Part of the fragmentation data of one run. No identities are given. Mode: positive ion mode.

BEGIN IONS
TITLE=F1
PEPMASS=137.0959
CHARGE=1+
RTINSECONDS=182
137.096 100
109.101 52
119.086 35
109.065 12
107.086 3
117.070 2
END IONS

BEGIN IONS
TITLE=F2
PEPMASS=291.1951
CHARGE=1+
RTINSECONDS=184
123.080 100
147.117 59
125.096 53
107.086 52
109.101 51
149.096 46
133.101 45
119.086 41
275.200 39
135.117 35
151.112 34
135.080 34
165.127 33
105.070 32
153.091 31
109.065 30
137.096 28
159.117 27
END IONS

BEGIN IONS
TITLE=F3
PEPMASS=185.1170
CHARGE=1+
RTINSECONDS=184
121.101 100
139.112 51
107.086 17
185.115 14
111.117 14
149.096 11
167.107 10
131.085 10
111.081 4
153.054 4
125.060 4
105.070 4
101.060 4
125.096 4
149.132 3
115.112 3
END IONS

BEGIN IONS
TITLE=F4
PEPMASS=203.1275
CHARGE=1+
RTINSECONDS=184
139.112 100
121.101 71
203.127 33
111.117 12
149.096 9
138.986 8
107.086 8
131.085 7
185.117 7
145.101 5
END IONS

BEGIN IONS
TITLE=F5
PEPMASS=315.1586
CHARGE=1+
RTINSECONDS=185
107.049 100
133.065 63
279.137 11
211.076 9
149.060 8
105.070 5
225.090 4
121.065 4
END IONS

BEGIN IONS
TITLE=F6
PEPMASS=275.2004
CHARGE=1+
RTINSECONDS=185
275.200 100
149.096 56
133.101 42
147.117 40
189.127 39
123.081 38
105.070 37
257.190 37
109.101 36
119.086 31
135.080 31
121.101 30
159.117 28
135.117 26
145.101 26
131.086 25
157.101 24
177.127 23
END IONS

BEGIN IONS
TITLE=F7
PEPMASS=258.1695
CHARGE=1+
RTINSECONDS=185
155.107 100
104.071 22
137.096 20
119.086 14
109.101 13
181.122 12
223.132 9
222.150 8
240.160 6
END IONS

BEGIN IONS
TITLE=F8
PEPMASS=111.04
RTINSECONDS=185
111.081 100
111.044 34
111.117 12
END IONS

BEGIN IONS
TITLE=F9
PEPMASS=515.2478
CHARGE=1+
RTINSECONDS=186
191.143 100
151.112 47
133.101 40
209.153 28
137.096 22
107.086 18
127.039 17
173.132 16
149.132 15
163.148 14
121.101 14
103.039 12
109.101 12
135.080 10
145.049 9
125.096 8
147.117 7
149.096 6
END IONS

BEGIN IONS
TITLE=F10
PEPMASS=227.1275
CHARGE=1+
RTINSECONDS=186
163.112 100
227.127 79
135.117 66
127.075 35
145.101 34
107.086 24
181.122 24
116.966 23
121.101 22
109.101 21
209.117 13
125.096 11
151.112 11
123.080 11
209.153 10
119.086 10
133.101 10
175.117 7
END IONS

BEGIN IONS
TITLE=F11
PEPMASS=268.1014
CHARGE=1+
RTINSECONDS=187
116.966 100
139.982 78
227.075 58
209.065 43
207.049 11
263.107 8
250.092 8
199.044 7
111.117 6
156.997 3
END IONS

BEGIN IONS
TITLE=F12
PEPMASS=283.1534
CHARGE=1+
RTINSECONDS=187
163.111 100
107.049 92
227.127 69
135.117 52
283.151 36
149.023 29
145.101 27
181.122 20
107.086 18
121.101 14
207.065 13
119.086 12
265.141 12
149.059 9
189.128 9
109.065 8
265.054 8
123.081 8
END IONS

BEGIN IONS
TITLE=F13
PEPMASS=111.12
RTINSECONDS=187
111.117 100
102.193 17
107.646 17
END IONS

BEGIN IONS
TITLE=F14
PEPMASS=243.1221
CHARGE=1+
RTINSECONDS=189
133.101 100
161.096 53
179.107 32
151.112 31
189.091 28
107.086 22
109.029 19
119.086 19
105.070 17
123.117 15
121.065 14
171.080 14
107.050 14
109.101 14
139.112 12
109.065 11
143.085 11
111.081 10
END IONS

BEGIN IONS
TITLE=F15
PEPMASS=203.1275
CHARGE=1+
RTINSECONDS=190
139.112 100
121.101 72
203.127 39
111.117 13
149.096 8
185.117 8
131.086 8
107.086 5
END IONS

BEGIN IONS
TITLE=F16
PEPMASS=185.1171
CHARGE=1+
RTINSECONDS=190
121.101 100
139.112 45
111.117 14
107.086 13
131.086 9
149.096 7
101.060 4
185.116 4
119.085 4
167.107 3
END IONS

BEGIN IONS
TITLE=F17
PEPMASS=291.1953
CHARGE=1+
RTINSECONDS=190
147.117 100
273.184 61
135.080 54
215.143 49
291.194 47
137.096 44
145.101 40
133.101 34
109.065 31
119.086 29
163.111 27
105.070 26
149.096 25
107.086 24
123.081 24
173.133 24
255.175 24
109.101 22
END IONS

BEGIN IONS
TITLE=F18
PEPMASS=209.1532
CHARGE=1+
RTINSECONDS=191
163.111 100
135.117 95
107.086 84
145.101 73
149.060 71
151.112 66
121.065 63
177.054 60
133.101 59
121.101 54
123.080 46
209.153 43
119.085 38
191.143 36
109.102 31
105.070 31
149.133 30
191.070 30
END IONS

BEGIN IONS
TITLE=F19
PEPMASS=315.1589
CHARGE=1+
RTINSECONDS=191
107.049 100
133.065 71
149.060 9
105.070 4
121.065 3
109.065 3
END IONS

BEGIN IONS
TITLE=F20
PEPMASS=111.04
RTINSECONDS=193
104.480 100
END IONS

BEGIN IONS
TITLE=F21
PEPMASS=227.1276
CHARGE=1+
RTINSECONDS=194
163.112 100
227.127 76
135.117 63
145.101 34
107.086 21
181.122 21
121.101 17
109.101 15
119.086 11
123.080 11
151.111 9
125.096 8
209.154 8
133.101 8
209.117 6
107.049 6
121.065 5
125.060 5
END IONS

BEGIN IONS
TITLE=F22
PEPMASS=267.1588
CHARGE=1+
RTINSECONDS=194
267.157 100
249.148 55
209.117 51
107.086 49
119.086 45
231.138 45
121.101 43
191.106 42
163.112 38
203.143 35
123.081 35
133.028 34
145.101 33
133.101 31
183.101 30
189.128 28
127.112 27
207.137 27
END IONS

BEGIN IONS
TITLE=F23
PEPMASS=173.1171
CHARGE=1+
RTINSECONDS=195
155.106 100
109.101 70
137.096 47
119.086 35
150.014 22
113.060 12
122.020 11
101.060 9
127.112 8
132.004 8
131.085 7
END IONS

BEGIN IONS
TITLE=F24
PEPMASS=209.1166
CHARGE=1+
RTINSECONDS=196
135.117 100
163.111 86
145.101 79
107.086 61
121.065 26
121.101 25
119.086 22
149.060 20
133.101 18
107.049 18
117.070 18
105.070 17
123.080 15
151.112 14
135.080 12
177.055 12
125.060 12
153.091 11
END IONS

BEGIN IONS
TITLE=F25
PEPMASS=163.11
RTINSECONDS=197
139.982 100
105.034 19
116.966 18
163.111 4
END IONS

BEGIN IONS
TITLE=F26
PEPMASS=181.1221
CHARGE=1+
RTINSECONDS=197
163.112 100
181.122 99
135.117 97
121.101 80
135.080 72
139.982 61
107.086 52
145.101 46
163.076 42
121.065 27
119.086 20
111.044 20
125.060 17
107.049 17
171.065 14
123.081 13
117.070 13
116.966 13
END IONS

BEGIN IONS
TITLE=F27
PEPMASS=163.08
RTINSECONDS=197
139.982 100
105.034 45
116.966 20
END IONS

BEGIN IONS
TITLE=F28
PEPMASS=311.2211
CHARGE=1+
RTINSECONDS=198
193.158 100
107.086 90
127.112 89
175.148 76
125.096 70
189.127 62
155.107 55
105.070 49
123.080 49
109.101 43
275.200 41
133.101 36
211.169 35
165.127 35
147.117 30
293.210 29
135.117 27
119.086 26
END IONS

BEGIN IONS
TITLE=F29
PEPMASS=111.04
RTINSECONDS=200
111.081 100
111.044 38
END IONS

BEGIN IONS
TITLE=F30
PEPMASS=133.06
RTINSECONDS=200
105.070 100
103.055 5
131.086 5
115.054 4
END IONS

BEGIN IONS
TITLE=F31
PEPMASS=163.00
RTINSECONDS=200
105.034 100
139.982 34
116.966 3
END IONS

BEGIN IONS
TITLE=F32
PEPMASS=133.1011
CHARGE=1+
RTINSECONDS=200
105.070 100
133.101 91
131.086 5
END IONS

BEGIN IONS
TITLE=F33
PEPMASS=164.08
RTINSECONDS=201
106.037 100
164.079 58
105.034 45
140.982 42
139.982 12
117.966 9
116.966 6
END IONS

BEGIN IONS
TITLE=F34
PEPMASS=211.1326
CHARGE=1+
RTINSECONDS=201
125.096 100
133.101 94
149.060 89
147.117 56
105.034 55
193.122 52
113.060 50
175.112 47
107.086 43
105.070 42
119.086 39
101.060 36
175.148 32
157.101 31
135.117 30
153.091 23
151.112 22
165.127 21
END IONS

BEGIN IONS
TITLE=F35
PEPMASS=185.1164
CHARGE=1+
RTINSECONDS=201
185.115 100
121.101 81
125.096 77
139.112 75
107.086 64
109.101 47
149.096 37
167.107 37
123.117 31
111.044 28
149.133 28
111.081 27
116.972 27
167.143 26
172.046 14
163.040 14
125.060 12
114.956 12
END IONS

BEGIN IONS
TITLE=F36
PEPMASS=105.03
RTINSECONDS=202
105.034 100
103.055 4
100.886 1
END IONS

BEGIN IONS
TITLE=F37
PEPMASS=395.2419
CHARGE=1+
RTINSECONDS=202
395.241 100
125.096 27
209.117 23
149.059 21
127.112 21
107.086 18
155.106 18
121.101 18
133.101 18
123.081 17
135.080 17
127.075 16
165.127 15
377.191 15
109.101 15
153.091 15
109.065 15
377.231 14
END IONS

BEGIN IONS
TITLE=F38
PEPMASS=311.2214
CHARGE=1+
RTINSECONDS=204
125.096 100
107.086 60
193.159 53
127.112 45
175.148 44
109.101 38
275.200 37
189.127 35
155.106 33
105.070 30
123.080 30
151.111 23
133.101 23
165.127 22
211.169 21
293.210 20
147.117 20
135.117 20
END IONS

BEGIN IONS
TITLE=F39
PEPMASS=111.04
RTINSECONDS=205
107.311 100
106.570 90
END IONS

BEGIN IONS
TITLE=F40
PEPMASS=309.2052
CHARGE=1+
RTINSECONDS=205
291.194 100
309.204 88
205.122 60
273.184 58
123.080 53
125.096 43
163.112 37
119.086 35
149.096 33
107.086 32
109.065 30
121.101 30
135.080 29
229.028 29
223.133 28
133.101 26
105.034 26
105.070 25
END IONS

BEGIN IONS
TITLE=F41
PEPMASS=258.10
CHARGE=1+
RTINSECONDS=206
105.034 100
197.012 80
215.022 30
191.059 25
179.001 18
185.054 12
194.059 8
163.075 6
209.069 6
133.017 6
237.043 5
249.100 5
258.101 5
213.203 4
255.054 4
END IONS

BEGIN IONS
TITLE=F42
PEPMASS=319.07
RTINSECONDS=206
261.023 100
220.992 20
243.013 16
105.034 10
301.054 3
END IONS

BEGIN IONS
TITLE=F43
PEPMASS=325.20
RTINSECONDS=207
325.198 100
289.180 67
307.190 40
123.080 36
121.065 30
137.096 30
107.086 29
149.096 29
125.096 27
121.101 25
163.112 24
119.086 23
151.075 23
261.184 22
271.169 22
109.065 21
139.075 19
135.080 18
END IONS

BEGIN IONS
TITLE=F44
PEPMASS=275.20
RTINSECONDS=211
275.200 100
133.101 49
147.117 35
105.070 32
119.086 28
145.101 19
257.189 16
107.086 16
131.085 15
159.117 14
163.112 12
239.179 11
161.132 10
109.101 10
149.096 10
173.132 8
229.196 8
121.101 8
END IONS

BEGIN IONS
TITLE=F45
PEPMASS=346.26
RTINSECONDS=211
173.117 100
275.200 82
155.107 67
195.138 67
149.132 57
107.086 54
133.101 52
109.101 50
125.096 44
149.096 38
147.116 29
189.111 29
159.117 29
135.117 28
119.086 25
105.070 24
177.127 24
121.101 22
END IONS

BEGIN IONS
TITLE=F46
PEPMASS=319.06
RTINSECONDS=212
261.023 100
220.992 25
275.039 23
243.013 17
301.054 13
105.034 13
202.981 3
END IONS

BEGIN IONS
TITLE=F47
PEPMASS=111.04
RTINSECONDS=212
111.081 100
111.044 52
END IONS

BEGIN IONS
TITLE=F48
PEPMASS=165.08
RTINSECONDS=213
165.081 100
107.040 93
106.037 79
105.034 73
141.978 55
118.963 7
116.966 5
139.982 4
147.116 3
END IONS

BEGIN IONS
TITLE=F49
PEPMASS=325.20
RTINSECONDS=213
289.179 100
307.189 45
109.101 44
123.080 39
107.086 39
325.198 38
271.169 37
137.096 34
125.097 33
261.185 33
109.065 32
149.096 29
163.111 29
133.101 29
153.090 28
145.101 27
121.101 25
135.080 25
END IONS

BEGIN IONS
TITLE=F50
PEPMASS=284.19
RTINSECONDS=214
163.075 100
105.034 35
244.064 15
197.013 8
106.037 7
261.106 4
END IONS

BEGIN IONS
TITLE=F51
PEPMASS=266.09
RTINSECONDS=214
105.034 100
253.015 52
163.075 30
235.005 28
130.979 17
182.973 15
150.984 11
212.984 9
148.989 7
209.026 7
200.984 4
191.015 4
194.974 4
243.061 3
END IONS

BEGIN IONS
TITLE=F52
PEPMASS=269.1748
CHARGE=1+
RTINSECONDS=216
149.132 100
159.117 95
269.174 73
107.086 60
177.127 42
121.101 41
133.101 38
135.117 34
131.086 31
117.070 29
111.081 20
195.138 20
165.127 17
105.070 15
123.117 15
161.132 15
149.096 13
109.102 11
END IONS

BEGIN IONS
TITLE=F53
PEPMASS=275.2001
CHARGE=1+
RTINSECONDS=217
275.200 100
133.101 47
119.086 32
105.070 30
147.117 29
145.101 18
107.086 15
257.190 13
159.117 13
131.085 12
121.101 11
161.133 11
239.179 9
173.132 9
149.096 7
163.112 7
117.070 7
109.102 6
END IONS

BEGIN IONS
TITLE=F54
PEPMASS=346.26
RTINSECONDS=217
275.200 100
173.117 100
195.138 79
149.132 60
155.106 60
109.101 57
107.086 57
133.101 54
125.096 46
159.117 45
135.117 34
119.086 32
121.101 30
147.117 29
177.127 29
149.096 27
189.112 23
105.070 22
END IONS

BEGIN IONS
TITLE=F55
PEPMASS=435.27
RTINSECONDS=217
319.151 100
417.268 43
335.183 37
377.233 31
377.192 20
361.163 17
125.096 16
251.125 15
293.137 9
END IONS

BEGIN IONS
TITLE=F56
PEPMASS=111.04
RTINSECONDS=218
111.081 100
111.044 56
111.092 13
END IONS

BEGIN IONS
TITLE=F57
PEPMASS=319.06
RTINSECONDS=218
261.023 100
275.039 54
220.992 30
301.054 26
243.013 18
105.034 15
202.981 4
END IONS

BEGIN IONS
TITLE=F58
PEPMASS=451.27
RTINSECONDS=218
451.268 100
335.182 33
309.167 15
393.224 11
251.125 10
377.194 5
433.261 5
291.156 4
235.094 2
349.199 2
249.148 2
375.215 2
165.091 2
125.096 1
END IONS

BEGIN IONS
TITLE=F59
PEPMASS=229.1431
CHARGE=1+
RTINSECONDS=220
109.101 100
229.143 35
173.117 20
155.106 18
119.085 8
137.096 7
111.081 4
END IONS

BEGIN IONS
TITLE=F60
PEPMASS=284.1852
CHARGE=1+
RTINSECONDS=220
163.075 100
105.034 32
197.012 16
106.037 5
244.065 5
135.955 4
215.024 4
END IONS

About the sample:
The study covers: Homo sapiens, Felis catus
MS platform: qExactive
Preparation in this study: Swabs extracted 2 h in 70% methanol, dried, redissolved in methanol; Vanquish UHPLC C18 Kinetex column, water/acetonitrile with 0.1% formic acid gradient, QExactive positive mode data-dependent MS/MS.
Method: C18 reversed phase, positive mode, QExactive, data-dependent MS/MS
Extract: 70% methanol swab extract
Study: Fermentation Festival Samples GNPS
MassIVE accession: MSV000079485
